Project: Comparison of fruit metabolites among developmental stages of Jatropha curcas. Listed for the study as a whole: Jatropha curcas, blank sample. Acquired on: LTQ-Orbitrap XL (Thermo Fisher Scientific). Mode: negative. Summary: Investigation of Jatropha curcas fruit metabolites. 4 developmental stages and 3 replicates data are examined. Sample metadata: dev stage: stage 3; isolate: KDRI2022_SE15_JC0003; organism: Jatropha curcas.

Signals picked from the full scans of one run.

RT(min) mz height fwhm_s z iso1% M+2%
21.39 1278.756 8.4e4 36 - - -
21.39 1363.748 7.2e4 27 - - -
21.39 966.970 6.7e4 21 - - -
21.39 1364.084 6.6e4 34 - - -
21.42 1212.122 5.9e5 9 2 124 -
21.42 971.078 2.2e5 38 1 20 -
21.42 1203.117 2.0e5 7 2 105 -
21.42 511.108 1.8e5 11 1 33 -
21.42 1453.796 1.2e5 7 - - -
21.42 1457.176 1.0e5 7 1 81 -
21.42 1194.111 9.3e4 7 2 91 -
21.42 974.075 7.0e4 22 - - -
21.45 1316.176 3.7e5 45 1 78 34
21.45 1133.117 2.2e5 9 - - -
21.45 838.212 1.7e5 11 1 58 -
21.45 967.112 1.6e5 41 - - -
21.45 940.051 1.4e5 34 - - -
21.45 525.079 1.3e5 9 - - -
21.45 709.072 1.1e5 9 1 49 97
21.45 1005.040 1.0e5 29 - - -
21.45 949.018 8.5e4 13 - - -
21.45 1448.120 7.0e4 7 - - -
21.45 1407.134 6.7e4 13 - - -
21.48 1187.037 3.0e5 27 - - -
21.48 1189.033 1.7e5 34 1 49 24
21.48 925.093 1.3e5 68 - - -
21.48 1316.676 1.2e5 11 2 241 -
21.48 1031.066 8.3e4 13 - - -
21.48 1350.094 8.0e4 9 - - -
21.48 1123.611 7.2e4 30 2 79 -
21.51 1066.075 4.7e5 14 2 115 -
21.51 465.103 3.8e5 13 1 24 -
21.51 1057.070 2.5e5 13 2 99 -
21.51 573.032 1.6e5 25 2 84 -
21.51 539.249 1.1e5 9 - - -
21.51 974.577 6.8e4 16 - - -
21.54 1003.044 3.6e5 40 1 48 -
21.54 595.165 2.3e5 11 1 31 -
21.54 564.027 2.1e5 15 2 49 -
21.54 1147.073 1.8e5 11 1 61 -
21.54 1048.064 1.7e5 9 2 72 -
21.54 1129.062 1.5e5 11 1 48 -
21.54 1241.132 1.0e5 16 - - -
21.54 199.073 6.6e4 31 - - -
21.57 981.083 5.0e5 14 1 43 10
21.57 1201.060 1.2e5 9 1 37 -
21.60 869.346 4.0e5 9 1 44 -
21.60 831.088 1.4e5 15 1 42 -
21.60 960.078 1.2e5 7 2 121 -
21.60 490.038 1.0e5 16 2 50 -
21.60 823.340 8.6e4 7 - - -
21.60 951.573 6.9e4 11 - - -
21.63 951.073 2.9e5 162 - - -
21.63 954.092 2.2e5 13 - - -
21.63 454.046 1.4e5 9 2 41 -
21.63 225.055 9.0e4 39 - - -
21.63 889.184 8.7e4 15 - - -
21.63 359.134 7.9e4 13 - - -
21.67 385.113 2.6e5 9 - - -
21.67 853.091 1.6e5 32 2 76 -
21.67 551.038 1.5e5 25 2 65 -
21.67 225.057 1.0e5 27 - - -
21.67 219.014 9.0e4 47 - - -
21.70 793.328 1.7e5 9 - - -
21.70 221.045 9.8e4 13 - - -
21.70 923.079 8.4e4 9 - - -
21.70 1028.066 6.9e4 20 2 134 -
21.73 1178.428 4.2e5 20 1 47 -
21.73 438.930 3.6e5 18 1 14 -
21.73 1448.788 2.0e5 20 1 94 51
21.73 1035.075 2.0e5 15 2 117 -
21.73 1049.288 1.5e5 21 - - -
21.73 962.497 1.4e5 20 1 51 -
21.73 572.064 1.3e5 22 - - -
21.73 1142.441 9.5e4 16 1 57 -
21.73 1051.284 9.3e4 22 1 35 -
21.73 462.043 7.4e4 40 - - -
21.73 835.353 7.1e4 11 - - -
21.76 440.927 4.3e5 21 1 23 53
21.76 1320.652 9.8e4 20 1 126 63
21.76 416.089 7.4e4 20 - - -
21.79 627.043 2.3e5 18 2 55 -
21.79 1255.094 2.2e5 21 1 55 17
21.79 475.034 9.4e4 14 - - -
21.79 623.160 7.0e4 9 - - -
21.82 215.032 3.7e5 25 - - -
21.82 641.113 2.8e5 9 1 35 -
21.82 952.078 1.6e5 28 - - -
21.82 194.988 1.5e5 30 - - -
21.82 599.103 1.2e5 23 1 60 -
21.82 112.986 1.1e5 26 - - -
21.82 242.051 9.0e4 9 - - -
21.82 171.066 8.1e4 14 - - -
21.82 225.069 7.7e4 23 - - -
21.85 857.324 3.1e5 7 - - -
21.85 942.258 2.5e5 9 1 51 -
21.85 629.126 2.2e5 7 1 28 24
21.85 813.119 1.4e5 7 1 34 -
21.85 199.074 7.6e4 20 - - -
21.85 997.077 6.9e4 14 - - -
21.85 868.222 6.8e4 7 - - -
21.87 519.113 6.8e5 9 1 32 -
21.87 565.119 2.5e5 9 1 27 -
21.87 544.048 1.5e5 14 2 59 -
21.87 1133.094 1.2e5 9 1 46 -
21.87 225.057 1.0e5 23 - - -
21.90 936.249 2.1e5 8 1 50 -
21.90 623.116 2.0e5 8 1 34 -
21.90 650.135 1.7e5 7 - - -
21.90 766.129 1.6e5 10 2 64 -
21.90 1025.255 1.2e5 7 - - -
21.90 870.311 9.4e4 7 - - -
21.90 541.024 8.3e4 19 - - -
21.93 780.206 6.4e5 11 1 34 11
21.93 873.320 5.1e5 8 1 52 -
21.93 1019.244 2.3e5 6 1 42 -
21.93 751.114 2.2e5 8 - - -
21.93 730.658 1.4e5 6 - - -
21.93 453.197 1.3e5 6 - - -
21.93 477.139 1.3e5 12 - - -
21.93 199.077 6.7e4 10 - - -
21.96 863.202 6.4e5 6 1 40 -
21.96 901.156 2.9e5 8 2 96 -
21.96 651.066 2.7e5 10 1 28 61
21.96 467.074 2.3e5 10 1 27 46
21.96 477.103 2.2e5 10 - - -
21.96 883.212 1.8e5 8 2 107 -
21.96 1233.685 1.8e5 6 1 25 -
21.96 531.244 1.4e5 8 - - -
21.96 469.037 1.1e5 10 - - -
21.96 1234.186 1.0e5 6 - - -
21.96 827.314 1.0e5 12 - - -
21.98 1155.161 6.0e5 6 2 125 -
21.98 487.039 5.5e5 11 2 44 -
21.98 393.046 2.7e5 10 2 48 -
21.98 1371.214 2.5e5 8 1 90 -
21.98 551.270 2.0e5 8 - - -
21.98 944.083 1.3e5 15 2 134 -
21.98 617.077 1.3e5 11 - - -
21.98 703.092 1.2e5 6 - - -
21.98 384.040 1.2e5 8 2 56 -
21.98 975.087 9.8e4 10 - - -
21.98 1160.636 8.2e4 18 - - -
21.98 447.056 7.0e4 8 - - -
21.98 957.598 6.7e4 8 - - -
22.01 946.099 4.9e5 8 2 82 -
22.01 579.035 4.2e5 10 2 69 -
22.01 1409.166 2.7e5 6 2 126 -
22.01 692.093 2.6e5 18 1 39 -
22.01 769.088 2.5e5 11 1 43 -
22.01 1423.145 1.9e5 10 2 134 -
22.01 1416.156 1.8e5 8 2 125 -
22.01 1113.663 1.8e5 6 2 94 -
22.01 1288.218 1.7e5 10 1 65 -
22.01 1019.393 1.7e5 8 2 100 -
22.01 1162.150 1.5e5 8 2 141 -
22.01 469.063 1.1e5 10 - - -
22.01 1029.093 9.5e4 11 2 138 -
22.01 776.248 9.0e4 8 2 87 -
22.01 818.160 7.9e4 11 - - -
22.01 1407.145 7.5e4 8 2 172 -
22.01 469.030 7.2e4 8 - - -
22.03 650.595 2.4e5 10 2 65 -
22.03 166.998 2.2e5 11 - - -
22.03 937.097 1.9e5 10 2 87 -
22.03 491.027 1.3e5 26 2 38 -
22.03 1120.653 8.3e4 8 2 127 -
22.03 1173.147 8.2e4 10 1 72 -
22.03 1414.140 7.6e4 11 2 157 -
22.03 488.539 7.4e4 8 - - -
22.03 469.020 7.0e4 16 - - -
22.03 295.118 6.7e4 11 - - -
22.06 953.589 3.2e5 11 1 19 -
22.06 453.038 3.2e5 10 2 36 -
22.06 494.028 1.8e5 8 2 44 -
22.06 586.069 1.5e5 10 2 54 -
22.06 485.024 9.9e4 10 - - -
22.06 509.223 9.7e4 13 - - -
22.06 123.009 6.8e4 13 - - -
22.09 458.030 4.0e5 14 2 43 -
22.09 586.025 2.0e5 11 2 51 -
22.09 983.063 1.3e5 18 - - -
22.09 1173.057 1.2e5 16 - - -
22.09 953.047 1.1e5 20 1 74 -
22.09 491.046 9.4e4 10 - - -
22.09 891.204 6.7e4 13 2 74 -
22.12 559.035 4.5e5 40 2 50 -
22.12 989.064 4.1e5 16 1 46 24
22.12 1119.078 3.5e5 23 1 46 -
22.12 1430.135 2.7e5 11 2 138 -
22.12 1302.197 1.6e5 18 1 72 -
22.12 983.100 1.2e5 6 - - -
22.12 1153.646 1.0e5 18 - - -
22.14 567.264 2.3e5 6 - - -
22.14 692.594 2.1e5 19 - - -
22.14 1160.135 1.1e5 10 1 39 -
22.14 953.133 9.9e4 14 - - -
22.14 953.033 7.8e4 10 - - -
22.17 1169.140 5.2e5 10 2 107 -
22.17 1385.192 3.9e5 8 2 89 -
22.17 908.145 2.7e5 8 2 87 -
22.17 909.208 2.6e5 6 1 47 -
22.17 363.129 9.9e4 8 - - -
22.20 311.055 3.7e5 10 1 25 -
22.20 953.121 2.0e5 18 - - -
22.20 1117.098 2.0e5 16 1 66 -
22.20 341.066 1.5e5 10 1 26 -
22.20 1124.699 1.4e5 6 - - -
22.20 494.093 1.3e5 10 - - -
22.20 499.084 7.9e4 10 - - -
22.20 1212.310 7.2e4 6 - - -
22.22 441.196 1.2e5 8 - - -
22.22 1174.061 6.8e4 20 1 110 63
22.22 984.066 6.7e4 21 - - -
22.25 1040.068 7.5e4 17 2 97 -
22.28 963.071 3.2e5 12 1 57 19
22.28 225.057 1.4e5 35 - - -
22.28 560.037 9.5e4 42 - - -
22.30 130.992 1.1e5 97 - - -
22.36 490.038 2.1e5 24 2 53 -
22.36 544.544 9.4e4 21 - - -
22.36 541.024 7.5e4 18 - - -
22.39 1101.067 4.2e5 12 1 62 -
22.39 407.191 2.4e5 9 - - -
22.39 756.300 1.7e5 9 1 40 -
22.39 443.168 1.0e5 9 - - -
22.39 627.160 1.0e5 11 - - -
22.42 550.030 2.7e5 12 2 42 -
22.42 657.345 1.7e5 9 - - -
22.42 1161.087 6.9e4 26 1 54 -
22.45 552.045 6.5e5 28 2 53 -
22.45 321.097 3.1e5 9 - - -
22.45 319.082 9.7e4 12 - - -
22.45 475.033 8.5e4 25 - - -
22.45 251.040 7.2e4 54 - - -
22.48 726.600 1.0e5 30 2 84 -
22.51 493.097 6.3e5 11 1 19 -
22.51 531.243 2.5e5 9 1 23 -
22.51 483.069 1.4e5 11 - - -
22.51 796.201 1.4e5 11 - - -
22.51 393.045 1.2e5 25 2 50 -
22.51 510.088 1.0e5 7 - - -
22.51 667.061 9.3e4 11 - - -
22.51 662.030 8.5e4 16 - - -
22.51 206.082 7.7e4 11 - - -
22.54 119.035 6.4e5 85 1 6 -
22.54 335.040 3.6e5 11 1 12 -
22.54 463.087 3.1e5 11 1 23 -
22.54 429.175 1.7e5 11 - - -
22.54 179.052 7.2e4 19 - - -
22.57 1179.098 4.8e5 11 1 45 21
22.57 288.998 2.9e5 14 - - -
22.57 589.045 7.9e4 39 - - -
22.57 195.051 7.3e4 41 - - -
22.60 1141.119 7.2e5 11 1 48 19
22.60 199.081 7.1e4 40 - - -
22.60 660.088 6.8e4 9 - - -
22.63 623.160 2.3e5 9 - - -
22.63 438.964 1.7e5 11 - - -
22.66 225.057 1.5e5 9 - - -
22.66 549.253 1.3e5 9 - - -
22.66 844.085 1.2e5 9 2 93 -
22.66 179.043 7.9e4 37 - - -
22.69 835.079 1.5e5 7 1 46 -
22.69 514.185 1.4e5 11 - - -
22.72 441.196 2.6e5 9 - - -
22.72 441.081 2.6e5 11 1 25 -
22.72 639.074 1.1e5 9 - - -
22.72 243.159 1.0e5 9 - - -
22.72 487.087 8.2e4 9 - - -
22.75 507.058 4.8e5 19 2 50 -
22.75 979.066 2.9e5 11 1 55 -
22.75 498.053 2.3e5 16 2 39 -
22.75 489.029 1.8e5 9 2 43 -
22.75 513.079 1.4e5 7 - - -
22.75 523.108 1.1e5 9 - - -
22.75 826.211 1.1e5 7 - - -
22.78 271.067 1.0e5 44 - - -
22.78 997.112 8.7e4 23 - - -
22.81 162.049 2.1e5 180 - - -
22.81 1365.595 1.9e5 7 1 62 31
22.81 483.048 1.8e5 19 2 53 -
22.81 599.102 1.4e5 11 - - -
22.81 491.081 1.1e5 11 - - -
22.81 705.298 1.1e5 7 - - -
22.81 299.048 7.1e4 7 - - -
22.83 1015.124 7.4e5 32 1 49 17
22.83 740.108 4.3e5 9 1 32 -
22.83 173.082 8.1e4 14 - - -
22.86 549.253 1.1e5 9 - - -
22.86 571.144 1.0e5 9 - - -
22.89 567.170 6.1e5 9 1 24 -
22.92 553.048 1.3e5 19 - - -
22.92 365.087 6.9e4 7 - - -
22.92 179.052 6.9e4 35 - - -
22.95 321.097 3.8e5 9 1 26 -
22.95 1091.118 1.7e5 19 1 50 -
22.95 751.113 1.0e5 5 - - -
22.98 435.128 6.0e5 9 1 23 -
22.98 225.067 1.1e5 19 - - -
23.01 567.207 2.6e5 10 1 30 -
23.01 1011.093 6.9e4 16 - - -
23.07 905.009 1.1e5 9 1 35 -
23.07 1131.323 8.2e4 17 - - -
23.10 319.081 9.8e4 5 - - -
23.10 429.175 6.8e4 10 - - -
23.15 519.186 3.0e5 7 1 25 -
23.15 735.118 8.4e4 9 - - -
23.15 739.155 8.0e4 7 - - -
23.15 195.051 7.5e4 26 - - -
23.18 507.113 5.2e5 9 1 22 -
23.18 751.113 1.7e5 9 - - -
23.18 967.103 1.4e5 17 - - -
23.18 728.157 1.4e5 7 - - -
23.18 868.294 1.0e5 7 1 27 -
23.21 926.263 6.1e5 9 1 48 15
23.21 797.124 3.3e5 9 1 42 61
23.21 613.131 2.6e5 10 - - -
23.21 798.216 2.1e5 9 1 38 -
23.21 485.085 1.6e5 10 - - -
23.21 577.656 1.5e5 7 - - -
23.21 669.076 1.1e5 7 - - -
23.21 518.216 1.1e5 17 - - -
23.21 615.128 1.0e5 7 - - -
23.21 600.157 9.7e4 7 - - -
23.21 671.073 7.7e4 7 - - -
23.21 640.150 7.6e4 9 - - -
23.24 197.045 9.6e4 9 - - -
23.24 512.103 9.1e4 9 - - -
23.24 771.121 7.7e4 9 - - -
23.27 577.138 1.5e5 11 - - -
23.27 771.622 1.2e5 11 - - -
23.30 393.176 1.2e5 11 - - -
23.30 1130.065 1.1e5 28 - - -
23.30 581.076 8.8e4 12 - - -
23.33 545.129 5.1e5 9 1 28 -
23.33 225.057 2.3e5 23 - - -
23.33 455.212 1.0e5 7 - - -
23.33 1285.104 7.4e4 11 1 98 -
23.36 435.222 2.8e5 9 - - -
23.36 1019.074 1.4e5 12 1 45 34
23.36 225.054 8.6e4 51 - - -
23.36 473.035 7.4e4 9 - - -
23.36 509.034 7.0e4 12 - - -
23.39 1161.088 2.6e5 14 1 58 26
23.39 965.087 2.6e5 14 1 52 -
23.39 1029.103 2.4e5 14 1 52 -
23.39 564.027 1.7e5 19 2 40 -
23.39 601.030 1.0e5 12 2 51 -
23.39 468.043 7.7e4 14 2 65 -
23.42 580.040 1.6e5 14 2 55 -
23.42 365.145 9.3e4 9 - - -
23.42 179.052 9.2e4 11 - - -
23.42 1332.205 9.2e4 16 1 61 -
23.42 1103.083 9.0e4 19 - - -
23.45 1129.061 1.8e5 25 - - -
23.48 629.113 9.7e4 7 - - -
23.57 377.181 7.4e4 18 - - -
23.60 355.103 3.3e5 14 1 14 -
23.60 391.139 1.9e5 9 - - -
23.60 361.186 9.0e4 9 - - -
23.60 199.080 7.7e4 64 - - -
23.62 345.170 1.2e5 7 - - -
23.62 631.165 9.7e4 11 - - -
23.65 619.237 7.6e4 12 - - -
23.68 510.154 1.3e5 284 1 28 -
23.74 171.066 2.2e5 9 - - -
23.77 720.315 1.6e5 9 - - -
23.77 407.183 1.1e5 9 - - -
23.77 659.124 1.1e5 9 - - -
23.77 179.051 9.6e4 19 - - -
23.77 415.196 7.0e4 9 - - -
23.80 601.154 3.0e5 9 1 25 -
23.80 435.128 1.1e5 9 - - -
23.80 591.175 8.1e4 9 - - -
23.83 573.123 1.3e5 7 - - -
23.86 409.207 3.0e5 9 - - -
23.86 758.316 1.4e5 7 - - -
23.86 445.183 1.1e5 9 - - -
23.86 629.175 9.9e4 9 - - -
23.86 225.069 9.4e4 51 - - -
23.89 179.052 8.6e4 21 - - -
23.89 179.042 7.1e4 48 - - -
23.92 391.139 1.3e5 7 - - -
23.92 447.092 7.9e4 28 - - -
23.95 957.074 8.6e4 12 - - -
23.98 451.040 2.9e5 19 2 73 -
23.98 529.167 2.7e5 837 - - -
23.98 460.045 2.4e5 14 2 31 -
23.98 163.040 1.2e5 9 - - -
23.98 337.019 1.0e5 9 - - -
24.01 183.029 6.4e5 37 - - -
24.01 287.149 3.8e5 11 1 14 -
24.04 415.102 5.1e5 9 1 25 -
24.10 450.993 3.6e5 12 1 22 -
24.10 409.207 2.7e5 9 - - -
24.10 431.097 1.7e5 9 1 25 -
24.10 758.315 1.7e5 9 1 38 -
24.10 445.183 1.2e5 7 - - -
24.13 580.542 1.1e5 12 - - -
